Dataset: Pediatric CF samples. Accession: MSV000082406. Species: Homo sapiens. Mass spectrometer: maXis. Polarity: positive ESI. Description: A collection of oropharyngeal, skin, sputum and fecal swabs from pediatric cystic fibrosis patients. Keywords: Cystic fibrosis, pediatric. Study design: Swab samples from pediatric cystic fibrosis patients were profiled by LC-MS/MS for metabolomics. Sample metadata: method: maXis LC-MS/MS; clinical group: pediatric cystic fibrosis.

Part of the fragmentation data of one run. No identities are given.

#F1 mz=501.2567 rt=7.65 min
mz=119.0817 int=4 / mz=215.0402 int=44 / mz=233.0497 int=13 / mz=269.0634 int=4 / mz=271.0670 int=6 / mz=299.1381 int=3 / mz=315.0566 int=5 / mz=327.1306 int=6 / mz=343.1266 int=7 / mz=345.1399 int=10 / mz=371.1226 int=18 / mz=372.1264 int=4 / mz=373.2138 int=3 / mz=389.1288 int=10 / mz=399.1914 int=25 / mz=401.2002 int=4 / mz=427.1856 int=18 / mz=443.3448 int=7 / mz=445.1956 int=45 / mz=446.1935 int=11 / mz=499.3156 int=6 / mz=501.2595 int=100

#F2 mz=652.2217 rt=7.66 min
mz=337.1021 int=100 / mz=338.1053 int=27 / mz=339.1017 int=2 / mz=355.2844 int=1 / mz=365.1339 int=12 / mz=366.1391 int=2 / mz=649.1942 int=1 / mz=649.4186 int=2 / mz=650.4296 int=1

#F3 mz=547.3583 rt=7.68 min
mz=107.0851 int=3 / mz=115.0698 int=5 / mz=135.1100 int=3 / mz=153.0889 int=3 / mz=175.1245 int=3 / mz=193.1158 int=3 / mz=213.1583 int=3 / mz=233.0789 int=7 / mz=233.1723 int=3 / mz=261.1126 int=4 / mz=275.1109 int=3 / mz=311.1848 int=3 / mz=337.1017 int=43 / mz=338.1078 int=9 / mz=371.2206 int=3 / mz=459.2987 int=4 / mz=487.3557 int=12 / mz=529.3699 int=4 / mz=530.3835 int=5 / mz=545.3703 int=76 / mz=545.3998 int=100 / mz=547.3613 int=51

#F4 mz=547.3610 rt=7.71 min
mz=95.0846 int=3 / mz=115.0688 int=2 / mz=135.0756 int=4 / mz=149.0560 int=3 / mz=163.0687 int=2 / mz=180.9906 int=2 / mz=261.1045 int=2 / mz=261.1349 int=3 / mz=291.2246 int=3 / mz=311.2588 int=2 / mz=330.2176 int=2 / mz=337.1006 int=26 / mz=337.2327 int=3 / mz=345.1744 int=2 / mz=409.2383 int=2 / mz=470.3631 int=2 / mz=487.3554 int=11 / mz=503.3315 int=4 / mz=545.3677 int=70 / mz=545.3995 int=100 / mz=545.5005 int=2 / mz=547.3618 int=42

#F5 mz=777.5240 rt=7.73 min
mz=180.9886 int=1 / mz=237.0516 int=2 / mz=293.1137 int=1 / mz=315.0916 int=1 / mz=333.0993 int=1 / mz=355.2803 int=84 / mz=356.2840 int=16 / mz=357.2858 int=3 / mz=368.1929 int=1 / mz=389.1599 int=3 / mz=423.2511 int=1 / mz=424.2463 int=2 / mz=425.2537 int=1 / mz=445.2300 int=100 / mz=446.2346 int=23 / mz=447.2380 int=3

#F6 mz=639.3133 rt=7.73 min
mz=89.0599 int=1 / mz=133.0810 int=1 / mz=217.1039 int=6 / mz=269.1335 int=3 / mz=325.1949 int=100 / mz=326.1989 int=24 / mz=327.2019 int=2 / mz=337.1028 int=85 / mz=337.1710 int=1 / mz=338.1049 int=15 / mz=339.1035 int=3 / mz=341.1814 int=1 / mz=355.2165 int=1 / mz=365.1412 int=1 / mz=371.1530 int=1 / mz=445.2333 int=2 / mz=591.3770 int=1 / mz=592.3709 int=1 / mz=635.4083 int=1 / mz=636.4210 int=4 / mz=637.4197 int=4

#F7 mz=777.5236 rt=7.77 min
mz=237.0474 int=1 / mz=355.2791 int=83 / mz=356.2828 int=15 / mz=357.2884 int=2 / mz=389.1675 int=4 / mz=423.2477 int=1 / mz=424.2507 int=3 / mz=445.2300 int=100 / mz=446.2341 int=19 / mz=447.2349 int=3

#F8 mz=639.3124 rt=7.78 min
mz=133.0844 int=1 / mz=269.1269 int=2 / mz=297.2271 int=1 / mz=325.1954 int=100 / mz=326.1988 int=18 / mz=327.2024 int=1 / mz=337.1019 int=77 / mz=337.2289 int=1 / mz=338.1044 int=16 / mz=636.4041 int=2 / mz=637.4016 int=1

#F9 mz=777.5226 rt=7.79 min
mz=180.9854 int=1 / mz=237.0490 int=2 / mz=355.2784 int=84 / mz=356.2841 int=16 / mz=357.2856 int=2 / mz=371.1567 int=1 / mz=389.1668 int=5 / mz=424.2444 int=2 / mz=445.2297 int=100 / mz=446.2338 int=18 / mz=447.2350 int=4 / mz=461.2316 int=1

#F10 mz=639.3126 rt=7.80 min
mz=109.0942 int=1 / mz=133.0817 int=2 / mz=161.0931 int=2 / mz=164.0608 int=1 / mz=177.1078 int=2 / mz=209.1453 int=2 / mz=291.1852 int=1 / mz=325.1960 int=100 / mz=325.2620 int=4 / mz=326.1985 int=29 / mz=327.1986 int=4 / mz=336.9263 int=1 / mz=337.0144 int=2 / mz=337.1010 int=95 / mz=338.1053 int=21 / mz=339.1093 int=3 / mz=445.2357 int=2 / mz=621.3203 int=2 / mz=635.4156 int=1 / mz=636.4337 int=3 / mz=637.4099 int=3 / mz=637.4510 int=2

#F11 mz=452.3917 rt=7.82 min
mz=89.0538 int=9 / mz=103.0349 int=17 / mz=107.0776 int=7 / mz=133.0978 int=10 / mz=134.1104 int=11 / mz=152.0940 int=9 / mz=177.1082 int=9 / mz=179.1736 int=9 / mz=181.0392 int=7 / mz=195.1192 int=11 / mz=204.1711 int=8 / mz=207.1194 int=10 / mz=210.9994 int=9 / mz=217.1244 int=10 / mz=221.2250 int=7 / mz=239.1476 int=10 / mz=240.0910 int=8 / mz=254.2794 int=8 / mz=269.0631 int=7 / mz=329.2418 int=8 / mz=350.3391 int=100 / mz=351.3415 int=15

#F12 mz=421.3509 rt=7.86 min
mz=85.0113 int=2 / mz=89.0435 int=2 / mz=89.0563 int=2 / mz=97.0978 int=3 / mz=106.9862 int=7 / mz=107.9835 int=1 / mz=124.9908 int=2 / mz=133.0815 int=5 / mz=134.9800 int=29 / mz=152.9914 int=69 / mz=153.9921 int=2 / mz=162.9756 int=38 / mz=171.0037 int=3 / mz=180.9861 int=100 / mz=182.9925 int=1 / mz=194.1003 int=2 / mz=198.9970 int=13 / mz=201.0044 int=2 / mz=202.1645 int=2 / mz=209.0523 int=3 / mz=237.0487 int=4 / mz=300.2348 int=2

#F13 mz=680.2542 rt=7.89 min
mz=243.0950 int=2 / mz=311.2537 int=1 / mz=337.1026 int=47 / mz=338.1056 int=10 / mz=339.1098 int=2 / mz=355.2810 int=1 / mz=365.1335 int=100 / mz=366.1356 int=22 / mz=369.2921 int=1 / mz=373.2195 int=1 / mz=677.4813 int=12 / mz=678.4883 int=4

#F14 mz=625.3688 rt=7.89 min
mz=105.0311 int=4 / mz=109.1004 int=3 / mz=117.0863 int=3 / mz=133.0816 int=7 / mz=159.1129 int=5 / mz=163.0720 int=9 / mz=173.1282 int=3 / mz=241.1945 int=4 / mz=311.2541 int=26 / mz=312.2524 int=6 / mz=325.1953 int=6 / mz=337.1010 int=100 / mz=338.1053 int=17 / mz=381.3490 int=7 / mz=395.3740 int=5 / mz=399.3688 int=4 / mz=409.3435 int=6 / mz=427.3506 int=9 / mz=445.3579 int=4 / mz=611.4648 int=4 / mz=623.2935 int=4 / mz=623.4255 int=3

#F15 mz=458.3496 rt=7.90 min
mz=81.0642 int=12 / mz=91.0501 int=12 / mz=107.0849 int=9 / mz=118.1123 int=9 / mz=136.1111 int=10 / mz=145.0962 int=8 / mz=149.0539 int=13 / mz=160.0307 int=13 / mz=215.0241 int=9 / mz=225.0768 int=12 / mz=228.9958 int=8 / mz=257.2190 int=10 / mz=275.1884 int=8 / mz=315.1806 int=8 / mz=328.2625 int=8 / mz=399.3064 int=18 / mz=400.3145 int=12 / mz=413.2883 int=8 / mz=441.3173 int=18 / mz=441.3687 int=8 / mz=442.3308 int=12 / mz=458.3500 int=100

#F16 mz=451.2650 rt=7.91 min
mz=105.0369 int=4 / mz=117.0675 int=4 / mz=121.0822 int=4 / mz=131.0271 int=4 / mz=133.0951 int=4 / mz=149.1289 int=3 / mz=150.0992 int=4 / mz=165.0144 int=3 / mz=175.1492 int=4 / mz=179.0651 int=4 / mz=203.1812 int=4 / mz=207.1689 int=4 / mz=222.0592 int=3 / mz=239.1453 int=6 / mz=267.0424 int=3 / mz=271.2364 int=4 / mz=341.3049 int=3 / mz=350.3361 int=5 / mz=395.2121 int=12 / mz=407.0583 int=3 / mz=438.3409 int=3 / mz=451.2644 int=100

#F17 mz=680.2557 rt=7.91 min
mz=151.0921 int=1 / mz=184.0654 int=2 / mz=241.1353 int=1 / mz=243.0961 int=1 / mz=337.1027 int=48 / mz=338.1053 int=13 / mz=339.1099 int=2 / mz=355.2822 int=1 / mz=365.1339 int=100 / mz=366.1363 int=25 / mz=367.1451 int=2 / mz=677.4800 int=21 / mz=678.4847 int=11

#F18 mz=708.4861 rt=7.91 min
mz=137.0587 int=4 / mz=154.0830 int=4 / mz=172.0945 int=11 / mz=337.0988 int=4 / mz=337.1609 int=3 / mz=355.2823 int=4 / mz=365.1345 int=100 / mz=366.1381 int=22 / mz=367.1413 int=4 / mz=369.3012 int=6 / mz=391.2310 int=3 / mz=393.2275 int=4 / mz=445.6998 int=3 / mz=510.4116 int=15 / mz=511.4211 int=5 / mz=528.4244 int=78 / mz=528.5553 int=3 / mz=529.4297 int=18 / mz=530.4427 int=5 / mz=533.2515 int=3 / mz=546.4413 int=9 / mz=706.4786 int=4

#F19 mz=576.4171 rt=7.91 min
mz=83.0460 int=4 / mz=108.0804 int=5 / mz=117.0873 int=6 / mz=163.0737 int=8 / mz=165.0784 int=6 / mz=173.1311 int=4 / mz=233.0767 int=10 / mz=233.2214 int=6 / mz=247.2022 int=7 / mz=261.1081 int=12 / mz=291.2148 int=5 / mz=313.2679 int=4 / mz=337.0996 int=45 / mz=338.1067 int=23 / mz=365.1344 int=40 / mz=366.1353 int=12 / mz=391.2389 int=5 / mz=397.3438 int=100 / mz=398.3460 int=34 / mz=399.3580 int=9 / mz=415.3479 int=7 / mz=576.4117 int=92

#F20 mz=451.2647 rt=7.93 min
mz=89.0571 int=6 / mz=125.0527 int=7 / mz=131.0306 int=14 / mz=133.0816 int=14 / mz=135.0783 int=7 / mz=147.1128 int=11 / mz=165.0834 int=6 / mz=166.1611 int=6 / mz=177.1575 int=7 / mz=189.1637 int=6 / mz=202.1303 int=6 / mz=205.1205 int=8 / mz=223.1450 int=7 / mz=229.1566 int=7 / mz=233.1629 int=8 / mz=239.1424 int=7 / mz=247.1695 int=13 / mz=350.3436 int=14 / mz=371.1656 int=6 / mz=395.2033 int=6 / mz=431.2870 int=7 / mz=451.2629 int=100

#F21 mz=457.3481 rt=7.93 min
mz=91.0539 int=2 / mz=97.0256 int=2 / mz=107.0803 int=3 / mz=147.0789 int=2 / mz=147.1131 int=2 / mz=177.1196 int=2 / mz=187.1465 int=3 / mz=189.1609 int=4 / mz=190.1868 int=2 / mz=207.1702 int=5 / mz=229.1534 int=15 / mz=230.1601 int=2 / mz=233.1565 int=2 / mz=247.1706 int=7 / mz=284.1773 int=2 / mz=297.2165 int=2 / mz=337.1068 int=2 / mz=437.3394 int=6 / mz=438.3524 int=2 / mz=439.3159 int=2 / mz=455.3492 int=4 / mz=457.3464 int=100

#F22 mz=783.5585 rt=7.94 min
mz=93.0644 int=2 / mz=110.0533 int=2 / mz=135.1153 int=2 / mz=325.1997 int=2 / mz=334.8966 int=2 / mz=337.1081 int=3 / mz=351.2381 int=2 / mz=355.2793 int=100 / mz=356.2137 int=3 / mz=356.2825 int=14 / mz=357.2804 int=4 / mz=425.2959 int=2 / mz=437.3162 int=2 / mz=451.2612 int=28 / mz=452.2719 int=9 / mz=453.2685 int=2 / mz=458.2942 int=2 / mz=493.2326 int=2 / mz=493.7311 int=2 / mz=494.2549 int=2 / mz=781.4933 int=2 / mz=781.5320 int=2

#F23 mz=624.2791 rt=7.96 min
mz=105.0287 int=6 / mz=113.1312 int=2 / mz=133.0811 int=3 / mz=139.1064 int=2 / mz=149.0574 int=7 / mz=163.0720 int=42 / mz=164.0726 int=4 / mz=189.1072 int=2 / mz=235.0564 int=2 / mz=309.2032 int=2 / mz=311.2529 int=22 / mz=312.2570 int=4 / mz=317.2750 int=2 / mz=337.1034 int=100 / mz=338.1068 int=22 / mz=339.1102 int=2 / mz=383.3687 int=2 / mz=388.2467 int=2 / mz=427.3500 int=2 / mz=429.3881 int=2 / mz=621.4135 int=2 / mz=622.0305 int=3

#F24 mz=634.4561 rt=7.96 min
mz=103.0497 int=4 / mz=180.1178 int=4 / mz=201.1467 int=5 / mz=247.2074 int=4 / mz=270.9609 int=5 / mz=325.2081 int=5 / mz=335.1938 int=4 / mz=337.1016 int=61 / mz=338.1045 int=6 / mz=365.1365 int=6 / mz=411.2935 int=6 / mz=449.0480 int=4 / mz=456.3744 int=4 / mz=471.3113 int=4 / mz=472.3659 int=8 / mz=629.2361 int=4 / mz=630.6929 int=4 / mz=631.2559 int=11 / mz=631.3256 int=4 / mz=631.4197 int=33 / mz=632.4166 int=14 / mz=634.4555 int=100

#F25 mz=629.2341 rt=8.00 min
mz=133.0802 int=10 / mz=149.0590 int=2 / mz=163.0724 int=2 / mz=177.1075 int=3 / mz=261.1062 int=21 / mz=262.1111 int=3 / mz=287.0854 int=3 / mz=311.2479 int=2 / mz=312.2581 int=2 / mz=337.1017 int=10 / mz=338.1037 int=7 / mz=395.3637 int=2 / mz=409.1219 int=22 / mz=410.1311 int=9 / mz=415.2542 int=2 / mz=429.3631 int=2 / mz=430.3718 int=2 / mz=507.1987 int=13 / mz=508.2072 int=4 / mz=611.4744 int=3 / mz=627.4382 int=2 / mz=629.2328 int=100

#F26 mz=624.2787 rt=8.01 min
mz=105.0297 int=27 / mz=133.0840 int=5 / mz=149.0583 int=4 / mz=163.0713 int=100 / mz=163.1126 int=6 / mz=164.0748 int=10 / mz=165.0778 int=5 / mz=181.1533 int=3 / mz=261.1075 int=4 / mz=309.1320 int=3 / mz=311.2540 int=20 / mz=312.2597 int=6 / mz=325.1991 int=4 / mz=337.1014 int=97 / mz=338.1036 int=15 / mz=339.1129 int=4 / mz=381.3459 int=3 / mz=411.3709 int=4 / mz=427.1711 int=4 / mz=429.3634 int=3 / mz=430.3709 int=4 / mz=433.2847 int=3

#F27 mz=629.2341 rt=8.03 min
mz=89.0563 int=2 / mz=133.0804 int=2 / mz=149.0530 int=1 / mz=163.0733 int=3 / mz=164.0742 int=2 / mz=177.1071 int=2 / mz=243.0932 int=1 / mz=261.1067 int=29 / mz=262.1073 int=3 / mz=287.0849 int=1 / mz=337.0999 int=4 / mz=338.1054 int=3 / mz=385.1567 int=2 / mz=409.1250 int=26 / mz=410.1260 int=8 / mz=415.2528 int=1 / mz=449.1569 int=2 / mz=507.2000 int=14 / mz=508.2022 int=5 / mz=612.4807 int=2 / mz=627.4037 int=1 / mz=629.2341 int=100

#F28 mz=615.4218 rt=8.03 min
mz=81.0600 int=3 / mz=133.0966 int=2 / mz=148.1208 int=3 / mz=149.1245 int=3 / mz=191.0926 int=2 / mz=219.0950 int=3 / mz=239.1385 int=2 / mz=263.1943 int=2 / mz=269.2262 int=3 / mz=275.2627 int=2 / mz=331.1923 int=2 / mz=337.1016 int=19 / mz=338.0888 int=4 / mz=353.6786 int=3 / mz=365.1303 int=6 / mz=367.3393 int=3 / mz=395.3652 int=6 / mz=396.3742 int=6 / mz=517.3137 int=2 / mz=571.4294 int=2 / mz=613.4088 int=4 / mz=615.4255 int=100

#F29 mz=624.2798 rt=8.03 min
mz=105.0292 int=19 / mz=110.1041 int=1 / mz=119.0820 int=1 / mz=131.0797 int=1 / mz=133.0803 int=2 / mz=149.0536 int=2 / mz=163.0720 int=100 / mz=164.0741 int=11 / mz=165.0766 int=3 / mz=209.1262 int=2 / mz=221.1129 int=2 / mz=245.1633 int=2 / mz=265.1371 int=2 / mz=276.1273 int=1 / mz=311.2572 int=2 / mz=337.1026 int=25 / mz=338.1055 int=5 / mz=357.3284 int=2 / mz=393.3629 int=1 / mz=395.3759 int=2 / mz=411.3590 int=2 / mz=429.3739 int=3

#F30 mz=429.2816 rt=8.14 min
mz=77.0337 int=5 / mz=95.0813 int=6 / mz=109.0258 int=8 / mz=114.0869 int=6 / mz=125.0562 int=14 / mz=125.0922 int=28 / mz=135.0764 int=14 / mz=151.0712 int=80 / mz=161.0547 int=12 / mz=165.0503 int=7 / mz=169.0836 int=12 / mz=179.0666 int=100 / mz=195.0520 int=9 / mz=197.0772 int=26 / mz=207.0616 int=10 / mz=219.0947 int=5 / mz=225.0737 int=68 / mz=226.0719 int=5 / mz=227.0808 int=7 / mz=231.2017 int=6 / mz=427.2982 int=11 / mz=427.3378 int=28

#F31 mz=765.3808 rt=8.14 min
mz=177.1101 int=1 / mz=337.1015 int=25 / mz=338.1066 int=5 / mz=449.2605 int=1 / mz=451.2628 int=100 / mz=452.2646 int=27 / mz=453.2686 int=6 / mz=763.4142 int=1

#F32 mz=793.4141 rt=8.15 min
mz=123.1113 int=3 / mz=184.0674 int=2 / mz=216.1364 int=2 / mz=337.1017 int=9 / mz=338.1017 int=3 / mz=356.2205 int=2 / mz=361.1845 int=2 / mz=365.1317 int=52 / mz=366.1371 int=16 / mz=367.1524 int=3 / mz=369.2918 int=5 / mz=423.2174 int=2 / mz=451.2637 int=100 / mz=452.2668 int=26 / mz=453.2663 int=3 / mz=477.2433 int=3 / mz=478.3243 int=4 / mz=479.2681 int=10 / mz=487.3495 int=3 / mz=491.2881 int=2 / mz=519.2809 int=2 / mz=791.4826 int=4

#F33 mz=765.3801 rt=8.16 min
mz=337.1017 int=39 / mz=338.1060 int=8 / mz=395.2090 int=1 / mz=449.2402 int=1 / mz=451.2648 int=100 / mz=452.2674 int=25 / mz=453.2698 int=4

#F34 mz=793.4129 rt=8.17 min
mz=120.0756 int=2 / mz=151.0990 int=3 / mz=188.1023 int=3 / mz=225.0710 int=3 / mz=261.1107 int=3 / mz=337.1002 int=13 / mz=365.1362 int=82 / mz=366.1379 int=20 / mz=369.3000 int=6 / mz=401.2873 int=3 / mz=445.2231 int=2 / mz=451.2651 int=100 / mz=451.3622 int=3 / mz=452.2693 int=32 / mz=453.2733 int=5 / mz=476.2616 int=3 / mz=477.2492 int=7 / mz=478.2581 int=3 / mz=479.2623 int=9 / mz=480.2726 int=2 / mz=489.7435 int=3 / mz=791.5225 int=3

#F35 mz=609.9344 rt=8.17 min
mz=117.0863 int=31 / mz=133.0986 int=8 / mz=164.9172 int=8 / mz=175.1289 int=33 / mz=215.1643 int=11 / mz=217.1601 int=8 / mz=233.1732 int=13 / mz=234.1781 int=10 / mz=237.1429 int=7 / mz=265.1743 int=8 / mz=291.2133 int=9 / mz=337.1115 int=8 / mz=349.2529 int=9 / mz=365.1349 int=14 / mz=366.1523 int=10 / mz=395.3674 int=100 / mz=396.3694 int=18 / mz=429.2941 int=8 / mz=575.4211 int=11 / mz=597.4022 int=8 / mz=607.2993 int=12 / mz=607.3636 int=11

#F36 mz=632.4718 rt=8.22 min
mz=89.0561 int=79 / mz=105.0651 int=83 / mz=121.0603 int=54 / mz=133.0813 int=97 / mz=134.1292 int=43 / mz=163.0782 int=43 / mz=173.1949 int=47 / mz=177.1093 int=69 / mz=217.0264 int=53 / mz=229.1457 int=44 / mz=243.1008 int=49 / mz=261.1431 int=41 / mz=282.1998 int=41 / mz=289.2509 int=93 / mz=333.2710 int=86 / mz=337.1013 int=100 / mz=338.1033 int=65 / mz=365.1333 int=71 / mz=370.9214 int=49 / mz=629.3862 int=44 / mz=630.4119 int=72 / mz=630.4823 int=47

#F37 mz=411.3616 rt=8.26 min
mz=53.0687 int=44 / mz=89.0538 int=49 / mz=95.0820 int=66 / mz=113.0927 int=36 / mz=133.0965 int=40 / mz=135.1094 int=34 / mz=156.0834 int=48 / mz=159.1182 int=52 / mz=164.0909 int=40 / mz=173.1302 int=57 / mz=177.1590 int=47 / mz=191.1758 int=42 / mz=201.1579 int=36 / mz=214.1590 int=34 / mz=225.1411 int=38 / mz=235.1581 int=32 / mz=237.0712 int=33 / mz=271.2406 int=34 / mz=273.2157 int=53 / mz=283.0825 int=46 / mz=409.2684 int=33 / mz=411.3659 int=100

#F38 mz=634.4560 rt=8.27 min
mz=93.0677 int=12 / mz=178.1110 int=9 / mz=209.1223 int=10 / mz=211.1327 int=9 / mz=304.8533 int=14 / mz=307.2682 int=11 / mz=333.1639 int=9 / mz=333.2631 int=16 / mz=335.2116 int=14 / mz=337.0967 int=19 / mz=338.1067 int=13 / mz=349.1916 int=15 / mz=365.1252 int=9 / mz=411.3535 int=25 / mz=427.2482 int=10 / mz=448.2758 int=9 / mz=613.4042 int=19 / mz=615.4077 int=14 / mz=631.4330 int=19 / mz=632.4107 int=25 / mz=632.4658 int=12 / mz=634.4554 int=100

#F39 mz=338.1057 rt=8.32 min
mz=94.0696 int=1 / mz=95.0802 int=2 / mz=109.0922 int=2 / mz=110.0899 int=2 / mz=125.0837 int=1 / mz=134.0932 int=1 / mz=137.0922 int=3 / mz=139.0719 int=1 / mz=150.0880 int=16 / mz=151.0961 int=4 / mz=152.1058 int=7 / mz=155.1264 int=1 / mz=164.1032 int=2 / mz=194.0767 int=7 / mz=195.0850 int=17 / mz=224.1255 int=100 / mz=224.2393 int=1 / mz=224.7679 int=1 / mz=225.0995 int=1 / mz=225.1295 int=17 / mz=226.1401 int=2 / mz=336.2491 int=7

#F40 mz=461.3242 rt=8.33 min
mz=83.0451 int=6 / mz=107.0884 int=7 / mz=109.0975 int=6 / mz=123.1118 int=15 / mz=127.0319 int=6 / mz=145.0948 int=9 / mz=185.1314 int=7 / mz=192.1806 int=10 / mz=199.1433 int=16 / mz=211.1429 int=9 / mz=215.1378 int=9 / mz=235.1487 int=6 / mz=239.1789 int=5 / mz=267.1642 int=8 / mz=283.2364 int=12 / mz=285.1868 int=7 / mz=294.2973 int=6 / mz=380.3318 int=7 / mz=384.2155 int=6 / mz=425.3436 int=16 / mz=427.3540 int=8 / mz=461.3211 int=100

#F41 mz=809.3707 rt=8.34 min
mz=164.9165 int=1 / mz=231.1442 int=1 / mz=279.1527 int=1 / mz=337.1036 int=26 / mz=338.1039 int=3 / mz=339.1068 int=2 / mz=353.2732 int=1 / mz=365.1287 int=1 / mz=439.1919 int=2 / mz=465.3355 int=1 / mz=493.2635 int=1 / mz=493.3355 int=2 / mz=495.2544 int=100 / mz=495.4479 int=1 / mz=496.2585 int=26 / mz=497.2614 int=5 / mz=513.2679 int=1

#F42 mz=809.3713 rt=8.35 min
mz=109.1003 int=2 / mz=141.0860 int=1 / mz=164.9228 int=1 / mz=247.2025 int=1 / mz=283.2640 int=1 / mz=293.0592 int=1 / mz=293.2220 int=1 / mz=337.1027 int=26 / mz=338.1031 int=4 / mz=339.1170 int=3 / mz=365.1340 int=3 / mz=465.2803 int=2 / mz=465.3310 int=1 / mz=493.3462 int=2 / mz=495.2534 int=100 / mz=495.5150 int=1 / mz=496.2576 int=26 / mz=496.3474 int=2 / mz=497.2539 int=7 / mz=499.3767 int=2 / mz=806.5073 int=1 / mz=807.5734 int=1

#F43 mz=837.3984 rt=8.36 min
mz=133.0826 int=6 / mz=171.1340 int=5 / mz=177.1133 int=5 / mz=205.0751 int=4 / mz=259.1529 int=4 / mz=291.2230 int=5 / mz=300.2899 int=4 / mz=355.1459 int=4 / mz=362.2771 int=4 / mz=365.1340 int=33 / mz=366.1370 int=8 / mz=367.1263 int=5 / mz=369.2943 int=7 / mz=448.4565 int=4 / mz=449.2815 int=4 / mz=483.3515 int=5 / mz=493.2591 int=4 / mz=495.2555 int=100 / mz=496.2583 int=26 / mz=497.2658 int=12 / mz=521.3472 int=4 / mz=835.5292 int=8

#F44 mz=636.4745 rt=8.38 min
mz=117.0861 int=27 / mz=149.0575 int=8 / mz=186.1338 int=9 / mz=193.1429 int=8 / mz=233.1782 int=12 / mz=244.1588 int=8 / mz=258.1082 int=8 / mz=261.1035 int=8 / mz=325.1968 int=50 / mz=337.1000 int=100 / mz=338.1032 int=13 / mz=389.2998 int=8 / mz=397.3145 int=8 / mz=409.2899 int=9 / mz=411.3524 int=12 / mz=448.2929 int=9 / mz=477.3301 int=8 / mz=563.3785 int=10 / mz=613.3880 int=9 / mz=633.3365 int=8 / mz=633.4626 int=34 / mz=634.4487 int=10

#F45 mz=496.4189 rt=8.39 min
mz=89.0562 int=12 / mz=111.1094 int=11 / mz=133.0798 int=35 / mz=145.0945 int=10 / mz=151.1051 int=16 / mz=165.0491 int=14 / mz=177.1116 int=20 / mz=233.0760 int=9 / mz=286.2768 int=11 / mz=295.1488 int=10 / mz=329.0794 int=13 / mz=365.1887 int=22 / mz=383.1242 int=13 / mz=385.1474 int=53 / mz=386.1591 int=10 / mz=439.1941 int=15 / mz=440.1961 int=9 / mz=441.2109 int=100 / mz=442.2127 int=22 / mz=477.3363 int=10 / mz=493.3309 int=40 / mz=494.3367 int=17

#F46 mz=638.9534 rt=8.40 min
mz=101.0903 int=16 / mz=117.0885 int=26 / mz=137.1050 int=10 / mz=175.1313 int=42 / mz=186.1174 int=12 / mz=201.1098 int=19 / mz=233.1691 int=22 / mz=261.1183 int=11 / mz=293.2121 int=12 / mz=309.2243 int=12 / mz=325.1994 int=79 / mz=326.1990 int=13 / mz=337.1028 int=100 / mz=338.1036 int=26 / mz=368.2957 int=10 / mz=407.2990 int=11 / mz=412.3623 int=9 / mz=421.2315 int=10 / mz=547.3613 int=10 / mz=636.4774 int=16 / mz=637.3103 int=10 / mz=637.3923 int=12

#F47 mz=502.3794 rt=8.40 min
mz=81.0670 int=7 / mz=121.0638 int=8 / mz=139.0336 int=8 / mz=139.0769 int=7 / mz=165.0868 int=7 / mz=169.0790 int=8 / mz=181.1558 int=7 / mz=191.1048 int=9 / mz=192.1275 int=8 / mz=205.1147 int=7 / mz=211.1117 int=9 / mz=223.1581 int=7 / mz=247.1231 int=8 / mz=269.1562 int=9 / mz=279.1897 int=8 / mz=330.1700 int=8 / mz=365.1432 int=9 / mz=377.2067 int=9 / mz=467.3181 int=7 / mz=485.3159 int=12 / mz=500.3434 int=9 / mz=502.3743 int=100

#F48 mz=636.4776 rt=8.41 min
mz=117.0872 int=19 / mz=147.1162 int=7 / mz=157.1213 int=9 / mz=159.1391 int=10 / mz=166.1220 int=11 / mz=175.1295 int=29 / mz=233.1739 int=19 / mz=291.2148 int=7 / mz=325.1940 int=33 / mz=337.1008 int=100 / mz=349.2617 int=8 / mz=365.1285 int=9 / mz=366.1299 int=7 / mz=407.2986 int=8 / mz=411.3597 int=11 / mz=425.3088 int=9 / mz=447.3128 int=7 / mz=633.3352 int=11 / mz=633.4160 int=7 / mz=634.3873 int=7 / mz=634.4578 int=8 / mz=636.4689 int=7

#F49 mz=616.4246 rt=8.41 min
mz=115.0698 int=9 / mz=143.0759 int=9 / mz=149.0901 int=12 / mz=191.1514 int=12 / mz=203.0499 int=60 / mz=212.1310 int=9 / mz=217.0364 int=10 / mz=233.0771 int=15 / mz=249.0671 int=9 / mz=317.1680 int=10 / mz=337.1039 int=31 / mz=338.1038 int=12 / mz=365.1426 int=9 / mz=365.2860 int=10 / mz=387.0804 int=10 / mz=425.3411 int=9 / mz=453.3650 int=9 / mz=565.3843 int=10 / mz=608.4085 int=9 / mz=613.3839 int=13 / mz=613.4327 int=14 / mz=616.4262 int=100

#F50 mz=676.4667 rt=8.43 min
mz=81.0631 int=1 / mz=107.0810 int=1 / mz=140.0665 int=3 / mz=149.0568 int=5 / mz=158.0761 int=2 / mz=163.0709 int=6 / mz=176.0850 int=2 / mz=323.1855 int=4 / mz=324.1864 int=2 / mz=337.1031 int=43 / mz=338.1062 int=6 / mz=365.1333 int=100 / mz=366.1375 int=13 / mz=367.1300 int=1 / mz=457.1245 int=1 / mz=494.4167 int=2 / mz=496.3953 int=2 / mz=512.4311 int=4 / mz=513.4242 int=1 / mz=514.4094 int=9 / mz=515.4130 int=3 / mz=673.4744 int=1

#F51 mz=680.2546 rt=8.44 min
mz=337.0532 int=1 / mz=337.1027 int=49 / mz=338.1067 int=12 / mz=339.1108 int=2 / mz=365.1338 int=100 / mz=366.1352 int=23 / mz=367.1417 int=4 / mz=514.4236 int=1 / mz=515.4223 int=2 / mz=677.2380 int=3 / mz=678.2355 int=1

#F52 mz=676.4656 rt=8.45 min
mz=140.0691 int=1 / mz=149.0547 int=3 / mz=156.0996 int=1 / mz=163.0714 int=8 / mz=174.1097 int=2 / mz=177.1052 int=1 / mz=243.0977 int=2 / mz=267.1163 int=2 / mz=268.1227 int=1 / mz=270.1443 int=1 / mz=323.1827 int=1 / mz=337.1024 int=42 / mz=338.1095 int=5 / mz=365.1328 int=100 / mz=366.1370 int=12 / mz=494.4207 int=2 / mz=496.4005 int=1 / mz=512.4329 int=4 / mz=513.4303 int=1 / mz=514.4108 int=7 / mz=555.1824 int=1 / mz=615.4237 int=1

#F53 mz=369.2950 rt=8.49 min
mz=109.0949 int=7 / mz=123.0748 int=7 / mz=131.0765 int=5 / mz=145.1005 int=9 / mz=227.0255 int=8 / mz=236.1121 int=6 / mz=311.2760 int=6 / mz=312.2836 int=5 / mz=321.2543 int=9 / mz=324.3273 int=11 / mz=328.1481 int=5 / mz=369.2928 int=100

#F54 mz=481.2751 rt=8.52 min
mz=107.0315 int=5 / mz=123.1135 int=6 / mz=133.0967 int=10 / mz=145.0985 int=6 / mz=200.9293 int=5 / mz=208.1033 int=5 / mz=209.1271 int=5 / mz=222.1048 int=5 / mz=247.1668 int=5 / mz=259.1407 int=5 / mz=261.1472 int=5 / mz=271.1654 int=7 / mz=278.2072 int=5 / mz=287.1993 int=6 / mz=323.2670 int=5 / mz=339.3010 int=5 / mz=399.3300 int=6 / mz=409.5035 int=5 / mz=425.2155 int=21 / mz=443.3503 int=13 / mz=479.2936 int=5 / mz=481.2726 int=100

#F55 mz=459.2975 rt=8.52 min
mz=79.0481 int=5 / mz=109.0209 int=8 / mz=110.0296 int=6 / mz=122.1049 int=6 / mz=123.1128 int=5 / mz=125.0197 int=5 / mz=127.0333 int=26 / mz=153.0141 int=58 / mz=161.1284 int=6 / mz=171.0255 int=24 / mz=176.1166 int=7 / mz=181.0089 int=15 / mz=193.1593 int=6 / mz=197.0048 int=7 / mz=199.0208 int=100 / mz=199.1492 int=7 / mz=200.0211 int=12 / mz=207.1678 int=6 / mz=217.0314 int=26 / mz=271.2416 int=6 / mz=352.3019 int=6 / mz=457.3479 int=40

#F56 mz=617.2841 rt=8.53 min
mz=89.0557 int=10 / mz=107.0436 int=10 / mz=121.0979 int=9 / mz=137.0938 int=8 / mz=137.1359 int=8 / mz=152.0404 int=8 / mz=164.9182 int=11 / mz=175.0931 int=8 / mz=175.1313 int=8 / mz=203.0531 int=11 / mz=211.0869 int=14 / mz=224.9965 int=8 / mz=231.0904 int=8 / mz=311.1344 int=8 / mz=315.0964 int=8 / mz=319.1920 int=11 / mz=337.0966 int=15 / mz=515.2019 int=9 / mz=613.4400 int=9 / mz=614.4212 int=10 / mz=615.4206 int=49 / mz=617.2813 int=100

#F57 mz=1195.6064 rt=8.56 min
mz=159.1060 int=8 / mz=245.1118 int=8 / mz=324.9940 int=8 / mz=337.1006 int=13 / mz=380.2534 int=9 / mz=403.2709 int=10 / mz=519.3943 int=8 / mz=579.3654 int=8 / mz=601.3133 int=70 / mz=602.3091 int=18 / mz=615.3229 int=7 / mz=617.2957 int=100 / mz=617.3806 int=9 / mz=618.2858 int=38 / mz=618.6019 int=8 / mz=619.2864 int=23 / mz=620.3041 int=11 / mz=683.4101 int=7 / mz=850.1467 int=9 / mz=926.2012 int=7 / mz=972.1656 int=8 / mz=1128.0186 int=7

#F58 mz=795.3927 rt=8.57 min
mz=183.2083 int=2 / mz=215.1216 int=2 / mz=245.2275 int=2 / mz=259.2151 int=2 / mz=277.2329 int=2 / mz=280.2586 int=2 / mz=337.1033 int=48 / mz=338.1077 int=12 / mz=365.1372 int=3 / mz=366.3404 int=3 / mz=425.2206 int=4 / mz=453.3589 int=2 / mz=466.3912 int=2 / mz=479.2591 int=9 / mz=481.2736 int=100 / mz=482.2798 int=16 / mz=482.3530 int=2 / mz=483.3631 int=3 / mz=618.5377 int=2 / mz=791.4796 int=3 / mz=793.4641 int=2 / mz=793.5453 int=2

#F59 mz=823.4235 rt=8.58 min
mz=164.9202 int=7 / mz=337.1106 int=6 / mz=365.1363 int=100 / mz=365.2996 int=6 / mz=366.1410 int=24 / mz=463.3301 int=7 / mz=470.2672 int=7 / mz=477.2756 int=7 / mz=479.2543 int=12 / mz=480.2653 int=11 / mz=481.2728 int=78 / mz=481.3272 int=8 / mz=482.2775 int=13 / mz=505.3169 int=15 / mz=507.2883 int=11 / mz=507.3669 int=7 / mz=534.6631 int=7 / mz=628.6035 int=7 / mz=680.4448 int=7 / mz=819.5353 int=8 / mz=820.4810 int=9 / mz=821.5411 int=12

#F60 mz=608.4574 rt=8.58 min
mz=137.1269 int=15 / mz=139.0879 int=12 / mz=143.1101 int=11 / mz=145.0950 int=16 / mz=150.0611 int=12 / mz=157.0979 int=14 / mz=159.1151 int=12 / mz=180.9852 int=24 / mz=215.1269 int=34 / mz=239.1757 int=11 / mz=283.2414 int=15 / mz=291.1907 int=11 / mz=293.1336 int=17 / mz=295.2407 int=15 / mz=317.2941 int=12 / mz=393.3441 int=32 / mz=411.3568 int=100 / mz=412.3633 int=47 / mz=413.3715 int=13 / mz=429.3708 int=68 / mz=430.3702 int=22 / mz=606.3269 int=14

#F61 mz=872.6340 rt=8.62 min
mz=129.0882 int=5 / mz=133.0844 int=7 / mz=175.1504 int=7 / mz=177.1086 int=9 / mz=195.0999 int=5 / mz=221.1296 int=6 / mz=221.1539 int=6 / mz=291.2633 int=7 / mz=307.2278 int=6 / mz=309.2788 int=100 / mz=310.2795 int=16 / mz=337.1036 int=5 / mz=353.3083 int=7 / mz=367.2352 int=5 / mz=373.2069 int=6 / mz=501.5599 int=5 / mz=560.3268 int=5 / mz=601.3204 int=5 / mz=691.6732 int=5 / mz=855.6079 int=8 / mz=856.6093 int=8 / mz=872.6272 int=18

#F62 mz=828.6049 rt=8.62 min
mz=89.0510 int=2 / mz=111.0778 int=2 / mz=113.0548 int=4 / mz=127.1026 int=3 / mz=133.0835 int=13 / mz=177.1073 int=6 / mz=184.0687 int=2 / mz=197.1507 int=2 / mz=215.1230 int=3 / mz=221.1362 int=3 / mz=262.2574 int=3 / mz=265.2531 int=4 / mz=267.2001 int=3 / mz=309.2769 int=100 / mz=310.2793 int=15 / mz=327.1999 int=3 / mz=353.2967 int=3 / mz=365.1461 int=3 / mz=515.2740 int=2 / mz=811.5709 int=5 / mz=826.4146 int=7 / mz=828.6007 int=11

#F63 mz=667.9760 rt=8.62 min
mz=117.0872 int=33 / mz=133.0838 int=13 / mz=163.0718 int=10 / mz=167.1039 int=8 / mz=175.1340 int=9 / mz=189.0946 int=8 / mz=233.1702 int=11 / mz=251.1873 int=9 / mz=283.2612 int=100 / mz=284.2651 int=8 / mz=291.2124 int=18 / mz=325.1920 int=19 / mz=327.1996 int=8 / mz=337.1041 int=26 / mz=338.1065 int=8 / mz=353.0733 int=10 / mz=407.2972 int=8 / mz=465.3384 int=8 / mz=503.4382 int=11 / mz=621.4238 int=8 / mz=650.6078 int=8 / mz=653.4797 int=13
